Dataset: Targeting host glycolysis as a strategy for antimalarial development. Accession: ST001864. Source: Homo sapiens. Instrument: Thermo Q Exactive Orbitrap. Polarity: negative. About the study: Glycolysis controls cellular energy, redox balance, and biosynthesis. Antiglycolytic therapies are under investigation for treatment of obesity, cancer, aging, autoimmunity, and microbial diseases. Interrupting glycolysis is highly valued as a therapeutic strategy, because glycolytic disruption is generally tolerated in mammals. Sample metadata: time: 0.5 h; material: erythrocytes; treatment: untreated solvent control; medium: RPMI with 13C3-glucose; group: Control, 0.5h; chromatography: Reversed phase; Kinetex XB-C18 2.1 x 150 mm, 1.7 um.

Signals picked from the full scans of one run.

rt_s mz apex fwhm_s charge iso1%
73 190.904 5.9e4 7 - -
73 350.796 5.7e4 3 - -
73 355.005 5.5e4 3 - -
73 390.240 5.2e4 6 - -
73 324.793 3.9e4 5 - -
74 221.121 2.0e6 8 1 10
74 61.016 1.3e6 17 1 3
74 207.105 2.2e5 4 - -
74 154.927 1.3e5 9 - -
74 170.901 1.3e5 9 - -
74 184.831 1.0e5 3 - -
74 166.859 1.0e5 3 - -
74 182.833 9.9e4 4 - -
74 318.720 8.7e4 3 - -
74 266.835 8.3e4 5 - -
74 356.869 8.2e4 5 - -
74 264.837 7.8e4 4 - -
74 372.843 7.2e4 5 - -
74 240.793 7.2e4 3 - -
74 137.023 6.8e4 5 - -
74 226.816 6.8e4 3 - -
74 238.072 6.8e4 4 - -
74 346.840 6.8e4 4 - -
74 357.050 6.0e4 9 - -
74 258.892 5.9e4 5 - -
74 280.811 5.8e4 4 - -
74 266.963 4.4e4 4 - -
75 116.971 3.4e6 9 - -
75 115.919 5.3e5 7 - -
75 164.070 3.5e5 7 - -
75 130.943 2.2e5 7 - -
75 386.859 1.4e5 10 - -
75 358.867 7.2e4 6 - -
75 470.859 6.5e4 7 - -
75 484.836 6.1e4 9 - -
75 156.924 5.5e4 7 - -
75 452.889 5.2e4 7 - -
75 259.022 5.0e4 7 - -
75 390.942 5.0e4 9 - -
75 260.889 4.8e4 3 - -
75 404.830 3.8e4 4 - -
75 113.023 3.7e5 11 - -
75 388.856 1.0e5 7 - -
75 510.878 6.6e4 8 - -
75 274.905 6.6e4 5 - -
75 462.917 5.6e4 6 - -
75 200.972 5.6e4 7 - -
75 164.956 5.5e4 12 - -
75 356.908 4.8e4 5 - -
75 194.988 4.7e4 8 - -
75 480.888 3.8e4 4 - -
76 141.016 2.2e7 15 - -
76 394.929 2.5e5 10 - -
76 410.903 2.3e5 10 - -
76 492.906 1.2e5 9 - -
76 412.901 1.2e5 10 - -
76 508.880 1.0e5 11 - -
76 476.932 8.0e4 10 - -
76 189.040 7.3e4 9 - -
76 494.903 6.9e4 12 - -
76 232.920 5.3e4 7 - -
76 120.055 5.1e4 10 - -
76 324.090 4.5e4 8 - -
76 606.857 3.9e4 7 - -
76 274.887 3.5e4 5 - -
76 178.972 2.3e5 16 - -
76 145.097 2.0e5 15 - -
76 143.020 1.8e5 15 - -
76 426.877 8.2e4 13 - -
76 590.884 6.1e4 8 - -
76 428.875 5.6e4 7 - -
76 486.833 5.2e4 5 - -
76 402.833 4.4e4 8 - -
76 436.906 4.4e4 9 - -
76 380.953 4.4e4 7 - -
76 560.894 3.8e4 3 - -
76 170.042 3.5e4 3 - -
76 592.881 3.2e4 7 - -
77 566.839 3.8e4 3 - -
78 123.055 4.3e4 16 - -
78 450.896 2.8e4 5 - -
78 132.055 2.8e4 8 - -
79 106.040 3.0e5 13 - -
79 176.980 2.6e5 7 1 14
79 82.028 2.1e5 20 - -
79 275.047 6.4e4 15 - -
79 152.935 6.1e4 7 - -
79 162.964 5.4e4 5 - -
79 290.861 4.7e4 7 - -
79 93.008 4.6e4 16 - -
79 148.050 4.4e4 11 - -
79 270.916 4.4e4 5 - -
79 258.984 4.2e4 7 - -
79 274.958 3.8e4 3 - -
79 203.082 3.7e4 9 - -
79 154.932 3.6e4 5 - -
79 212.020 3.4e4 3 - -
80 60.019 7.2e4 4 - -
80 136.943 5.8e4 5 - -
80 368.893 4.5e4 9 - -
80 152.917 3.7e4 5 - -
80 134.924 3.4e4 12 - -
81 202.029 6.8e4 5 - -
81 254.942 3.2e4 5 - -
81 120.019 2.9e4 8 - -
82 227.101 3.9e4 9 - -
82 172.001 3.6e4 3 - -
83 238.994 1.0e6 11 1 9
83 142.019 9.6e5 15 - -
83 336.971 9.2e5 11 1 11
83 223.019 8.9e5 11 1 7
83 320.997 7.9e5 11 1 10
83 418.974 5.6e5 3 1 10
83 434.948 5.0e5 4 - -
83 352.945 4.8e5 5 - -
83 305.023 3.3e5 11 - -
83 403.000 2.9e5 3 - -
83 516.951 2.4e5 3 - -
83 500.977 2.0e5 3 - -
83 532.925 1.9e5 3 - -
83 450.922 1.8e5 4 - -
83 213.085 1.5e5 13 - -
83 614.928 1.2e5 3 - -
83 598.954 1.1e5 3 - -
83 436.945 1.1e5 3 - -
83 463.009 9.8e4 5 1 32
83 387.026 9.5e4 4 - -
83 354.943 9.4e4 11 - -
83 502.935 9.1e4 3 - -
83 298.931 7.7e4 11 - -
83 630.902 7.0e4 3 - -
83 518.909 6.9e4 3 - -
83 582.980 6.6e4 4 - -
83 360.989 6.5e4 3 - -
83 141.023 5.3e4 9 - -
83 452.920 4.9e4 3 - -
83 534.923 4.8e4 3 - -
83 271.081 4.7e4 7 - -
83 560.985 3.9e4 3 - -
83 243.075 3.7e4 5 - -
83 129.065 2.7e4 8 - -
83 81.044 2.6e4 6 - -
83 82.002 2.6e4 4 - -
83 138.066 2.4e4 6 - -
83 156.990 1.4e7 15 1 4
83 131.081 6.5e5 16 - -
83 254.968 5.1e5 11 1 7
83 173.103 3.5e5 16 - -
83 160.988 2.1e5 6 - -
83 381.006 2.0e5 5 1 23
83 294.960 1.9e5 4 - -
83 376.963 1.8e5 4 - -
83 392.937 1.7e5 4 - -
83 278.986 1.4e5 4 - -
83 176.962 1.4e5 7 - -
83 478.982 1.4e5 4 - -
83 141.020 1.3e5 15 - -
83 181.008 1.2e5 5 - -
83 229.059 1.1e5 5 - -
83 314.906 9.9e4 11 - -
83 474.940 8.9e4 3 - -
83 310.934 8.9e4 4 - -
83 365.031 8.7e4 5 - -
83 490.914 8.2e4 3 - -
83 236.065 8.2e4 4 - -
83 230.047 8.2e4 4 - -
83 255.107 7.9e4 4 - -
83 494.957 7.8e4 3 - -
83 458.966 6.7e4 3 - -
83 548.899 6.6e4 3 - -
83 408.911 6.5e4 3 - -
83 146.972 5.9e4 7 - -
83 473.306 5.8e4 9 - -
83 362.948 5.7e4 4 - -
83 252.039 5.5e4 3 - -
83 378.922 5.5e4 4 - -
83 246.020 5.3e4 3 - -
83 263.012 5.1e4 3 - -
83 212.957 4.9e4 5 - -
83 464.967 4.7e4 5 - -
83 480.980 4.7e4 3 - -
83 576.960 4.3e4 3 - -
83 280.944 4.3e4 7 - -
83 412.883 4.1e4 5 - -
83 276.949 4.0e4 7 - -
83 394.234 3.6e4 6 - -
83 125.023 2.7e4 5 - -
83 83.012 2.6e4 7 - -
84 154.061 1.2e6 5 1 7
84 180.066 6.6e5 3 - -
84 212.090 5.7e5 3 1 8
84 228.064 5.2e5 3 - -
84 283.028 4.9e5 8 1 17
84 299.002 4.5e5 6 1 17
84 99.005 3.8e5 8 - -
84 114.979 2.9e5 5 - -
84 97.039 2.3e5 16 - -
84 148.042 2.2e5 5 - -
84 194.946 1.9e5 14 - -
84 158.969 1.7e5 5 - -
84 396.979 1.6e5 5 1 23
84 196.982 1.3e5 6 - -
84 85.039 1.2e5 16 - -
84 278.929 1.0e5 3 - -
84 269.013 9.2e4 14 - -
84 278.043 7.8e4 2 - -
84 262.070 6.2e4 2 - -
84 128.995 6.0e4 5 - -
84 330.880 5.9e4 9 - -
84 162.946 5.6e4 5 - -
84 142.995 5.5e4 7 - -
84 366.990 5.5e4 8 - -
84 454.238 5.0e4 7 - -
84 262.955 5.0e4 4 - -
84 230.062 4.9e4 3 - -
84 186.055 4.6e4 5 - -
84 382.964 4.5e4 5 - -
84 100.963 4.0e4 5 - -
84 333.950 3.9e4 4 - -
84 259.049 3.9e4 7 - -
84 216.928 3.4e4 5 - -
84 300.890 3.4e4 4 - -
84 176.043 3.3e4 3 - -
84 332.953 3.2e4 5 - -
84 178.050 2.5e4 6 - -
85 201.025 6.3e6 12 1 10
85 130.086 5.2e6 3 1 7
85 116.927 1.1e6 3 - -
85 115.919 8.4e5 6 - -
85 130.943 2.5e5 4 - -
85 161.099 2.2e5 4 - -
85 284.987 8.1e4 10 - -
85 241.018 5.8e4 6 - -
85 100.932 4.7e4 6 - -
85 256.991 4.6e4 6 - -
85 113.925 4.2e4 4 - -
85 84.989 3.9e4 12 - -
85 161.009 3.4e4 13 - -
85 236.052 3.0e4 4 - -
85 160.060 2.9e4 9 - -
85 370.076 2.5e4 4 - -
85 187.009 1.1e6 9 - -
85 272.099 1.3e5 6 - -
85 132.922 6.3e4 7 - -
85 157.034 4.2e4 12 - -
85 162.964 4.2e4 5 - -
85 134.969 3.2e4 6 - -
85 133.013 2.8e4 6 - -
85 164.961 2.2e4 4 - -
85 117.918 1.9e4 4 - -
85 441.014 1.7e4 5 - -
86 63.961 9.2e5 10 - -
86 94.979 8.8e5 4 - -
86 189.006 1.7e5 9 - -
86 188.009 1.2e5 8 1 17
86 161.011 7.3e4 11 - -
86 329.021 4.4e4 8 1 33
86 258.083 4.0e4 6 - -
86 160.017 2.0e4 12 - -
86 164.943 1.7e4 5 - -
86 262.921 1.7e4 4 - -
87 147.029 2.2e4 18 - -
87 78.984 2.6e6 4 - -
87 60.016 2.4e6 10 - -
87 61.016 6.8e5 2 - -
87 343.037 1.5e5 9 1 28
87 172.993 1.4e5 7 1 12
87 178.959 1.2e5 9 - -
87 301.026 8.8e4 9 1 27
87 238.981 7.8e4 10 - -
87 346.056 5.7e4 12 - -
87 188.013 2.6e4 7 - -
87 180.957 1.7e4 4 - -
87 259.016 1.6e4 6 - -
87 146.996 1.6e4 4 - -
87 328.058 1.2e4 3 - -
87 118.021 1.0e4 4 - -
88 94.979 1.5e6 2 - -
88 159.014 6.3e5 12 1 13
88 236.992 1.2e5 19 1 15
88 160.934 1.0e5 11 - -
88 117.003 9.6e4 14 - -
88 144.998 9.4e4 10 - -
88 159.938 5.3e4 12 - -
88 287.011 2.5e4 7 - -
88 376.987 2.1e4 10 - -
88 377.985 2.1e4 11 - -
88 150.888 2.1e4 9 - -
88 224.965 1.8e4 8 - -
88 74.992 1.6e4 19 - -
88 188.004 1.2e4 5 - -
89 359.015 3.2e4 19 - -
89 222.976 2.8e4 11 - -
90 335.975 2.9e4 11 - -
90 134.951 1.8e4 6 - -
90 334.977 1.4e4 13 - -
90 78.984 4.0e6 6 1 1
90 63.961 1.4e6 5 - -
90 178.910 4.3e5 5 - -
90 220.997 2.1e5 8 1 9
90 65.957 7.9e4 10 - -
90 206.981 6.1e4 8 - -
90 240.969 6.0e4 5 - -
90 179.910 5.5e4 4 - -
90 180.960 5.2e4 9 - -
90 163.887 4.8e4 5 - -
90 174.001 4.5e4 10 - -
90 95.979 3.5e4 7 - -
90 196.934 3.3e4 9 - -
90 79.984 2.9e4 9 - -
90 121.990 2.6e4 3 - -
90 118.977 2.6e4 9 - -
90 255.945 2.5e4 5 - -
90 112.953 2.1e4 4 - -
90 134.895 1.8e4 11 - -
90 64.960 1.7e4 5 - -
90 218.852 1.6e4 3 - -
90 303.000 1.5e4 7 - -
90 267.066 1.2e4 6 - -
90 179.882 1.0e4 3 - -
91 96.959 2.1e5 6 - -
91 216.853 1.8e5 7 - -
91 117.995 1.1e5 4 - -
91 79.956 1.0e5 5 - -
91 80.964 6.5e4 5 - -
91 217.853 4.8e4 7 - -
91 93.971 4.7e4 4 - -
91 109.990 4.7e4 4 - -
91 194.905 4.5e4 7 - -
91 210.900 4.2e4 4 - -
91 95.951 3.5e4 5 - -
91 125.961 3.5e4 4 - -
91 119.975 2.9e4 6 - -
91 94.982 2.5e4 4 - -
91 136.006 2.4e4 5 - -
91 254.948 2.4e4 5 - -
91 135.970 2.3e4 7 - -
91 152.001 2.2e4 8 - -
91 114.948 2.1e4 6 - -
91 176.916 1.8e4 4 - -
91 60.987 1.7e4 5 - -
91 256.964 1.7e4 4 - -
91 258.953 1.5e4 4 - -
91 118.991 1.5e4 4 - -
91 180.906 1.3e4 3 - -
91 238.912 1.3e4 11 - -
91 254.809 1.2e4 5 - -
92 214.859 2.0e4 7 - -
92 125.949 1.8e4 3 - -
92 258.940 1.3e4 13 - -
92 118.931 1.1e4 14 - -
93 94.979 2.9e6 4 1 1
93 174.933 2.5e4 17 - -
93 130.086 8.1e6 4 1 7
93 116.927 2.1e6 24 - -
93 83.023 1.2e6 5 - -
93 180.066 5.3e5 3 1 9
93 272.099 2.6e5 3 - -
93 158.938 2.3e5 13 - -
93 212.090 1.5e5 4 - -
93 228.064 1.1e5 4 - -
93 258.083 4.9e4 3 - -
93 230.088 4.3e4 3 - -
93 274.097 4.2e4 3 - -
93 307.047 3.9e4 4 - -
93 170.079 3.7e4 4 - -
93 288.076 3.6e4 3 - -
93 306.049 2.8e4 3 - -
93 373.209 2.3e4 3 - -
93 144.065 2.2e4 11 - -
93 196.061 1.8e4 13 - -
93 156.943 1.4e4 10 - -
93 196.894 1.3e4 14 - -
94 68.013 1.5e6 10 - -
94 85.003 6.8e5 6 - -
94 75.007 6.8e5 10 - -
94 163.039 1.3e4 5 - -
94 176.970 1.1e4 7 - -
94 88.047 1.1e4 18 - -
94 125.927 1.1e4 14 - -
96 60.016 1.5e6 3 - -
97 60.016 1.7e6 4 - -
97 68.013 1.4e6 2 - -
98 174.946 1.5e4 50 - -
98 217.020 1.4e4 22 - -
99 85.003 7.5e5 4 - -
99 189.979 1.4e4 15 - -
99 116.931 1.2e4 5 - -
100 60.016 1.6e6 5 1 1
100 75.007 7.0e5 5 - -
100 98.043 1.0e4 19 - -
101 184.985 1.0e4 5 - -
102 60.016 1.6e6 8 1 1
102 68.013 1.5e6 5 - -
102 83.023 1.3e6 5 - -
102 219.007 1.4e4 39 - -
102 194.937 1.1e4 20 - -
103 85.003 9.1e5 8 - -
103 96.968 7.8e5 12 - -
103 75.007 7.7e5 6 - -
